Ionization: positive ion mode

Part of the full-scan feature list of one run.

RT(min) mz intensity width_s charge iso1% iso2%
13.40 141.954 3.7e1 4 - - -
13.41 108.956 1.1e1 2 - - -
13.42 140.992 5.0e1 21 - - -
13.43 505.246 5.0e1 5 - - -
13.44 537.177 1.3e1 5 - - -
13.45 465.256 4.6e1 3 - - -
13.45 101.068 1.8e1 9 - - -
13.45 340.355 1.3e1 5 - - -
13.45 505.240 4.6e1 11 - - -
13.46 243.875 3.4e1 10 - - -
13.46 245.878 2.0e1 5 - - -
13.48 165.981 2.7e1 2 - - -
13.49 465.249 3.7e1 8 1 30 -
13.49 138.973 2.3e1 9 - - -
13.49 492.275 1.3e1 6 - - -
13.50 312.249 2.2e1 4 - - -
13.50 178.990 1.3e1 5 - - -
13.50 145.950 3.4e1 8 - - -
13.50 473.264 3.1e1 5 - - -
13.50 140.951 2.5e1 10 - - -
13.50 128.946 1.9e1 6 - - -
13.51 154.967 3.1e1 12 - - -
13.52 539.180 2.4e1 6 - - -
13.53 531.260 2.7e1 4 - - -
13.53 100.012 1.3e1 2 - - -
13.54 182.961 6.4e1 35 - - -
13.54 312.257 2.2e1 13 - - -
13.55 143.955 6.1e1 12 - - -
13.55 158.960 3.5e1 11 - - -
13.55 128.955 1.2e1 8 - - -
13.56 184.980 6.8e1 18 - - -
13.56 337.268 4.4e1 11 - - -
13.56 447.237 2.9e1 10 - - -
13.56 284.908 1.8e1 5 - - -
13.58 243.883 4.2e1 10 - - -
13.58 473.256 3.3e1 11 - - -
13.58 245.874 1.8e1 4 - - -
13.61 509.276 3.0e1 12 - - -
13.61 101.962 1.2e1 5 - - -
13.61 101.508 1.6e1 8 - - -
13.63 101.005 1.3e1 7 - - -
13.67 243.877 4.4e1 5 - - -
13.67 158.955 2.5e1 3 - - -
13.67 128.951 1.4e1 7 - - -
13.69 186.976 4.4e1 4 - - -
13.69 114.014 1.2e1 3 - - -
13.69 124.962 1.2e1 5 - - -
13.70 145.952 3.2e1 26 - - -
13.70 337.263 3.1e1 2 - - -
13.71 140.947 1.9e1 6 - - -
13.72 113.961 3.9e1 16 - - -
13.72 137.966 1.7e1 7 - - -
13.72 509.282 1.8e1 3 - - -
13.72 506.248 1.3e1 4 - - -
13.72 244.884 1.2e1 3 - - -
13.73 241.881 3.5e1 11 - - -
13.73 447.251 2.8e1 3 - - -
13.74 140.995 4.3e1 9 - - -
13.74 465.257 3.4e1 4 - - -
13.74 144.980 1.9e1 5 - - -
13.75 158.962 3.0e1 8 - - -
13.75 100.009 2.3e1 42 - - -
13.76 539.175 2.6e1 11 - - -
13.77 505.250 4.7e1 4 - - -
13.77 157.077 1.7e1 4 - - -
13.78 137.961 2.0e1 11 - - -
13.78 600.404 1.4e1 4 - - -
13.79 186.972 3.4e1 8 - - -
13.79 101.067 2.5e1 6 - - -
13.80 101.007 1.3e1 12 - - -
13.81 142.992 2.4e1 7 - - -
13.82 117.955 1.5e1 8 - - -
13.82 795.526 1.1e1 6 - - -
13.83 505.248 3.1e1 4 - - -
13.83 115.960 3.0e1 8 - - -
13.85 524.359 2.7e1 5 - - -
13.87 165.982 2.9e1 7 - - -
13.87 487.349 1.5e1 6 - - -
13.87 114.014 1.2e1 6 - - -
13.88 223.984 3.7e1 17 - - -
13.88 182.962 6.6e1 17 - - -
13.88 385.286 1.4e1 8 - - -
13.89 141.980 3.7e1 3 - - -
13.89 154.960 1.9e1 10 - - -
13.90 243.880 4.6e1 20 - - -
13.90 157.079 2.3e1 8 - - -
13.90 158.966 2.2e1 4 - - -
13.90 464.403 1.7e1 5 - - -
13.91 663.441 1.3e1 5 - - -
13.91 606.580 1.2e1 6 - - -
13.92 524.368 2.3e1 3 - - -
13.93 178.989 1.4e1 4 - - -
13.93 101.507 1.3e1 13 - - -
13.94 182.957 6.6e1 6 1 18 -
13.94 751.511 1.5e1 3 - - -
13.94 297.234 1.3e1 5 - - -
13.95 112.514 3.6e1 43 - - -
13.95 113.968 1.7e1 5 - - -
13.96 117.954 1.3e1 4 - - -
13.97 138.969 2.4e1 4 - - -
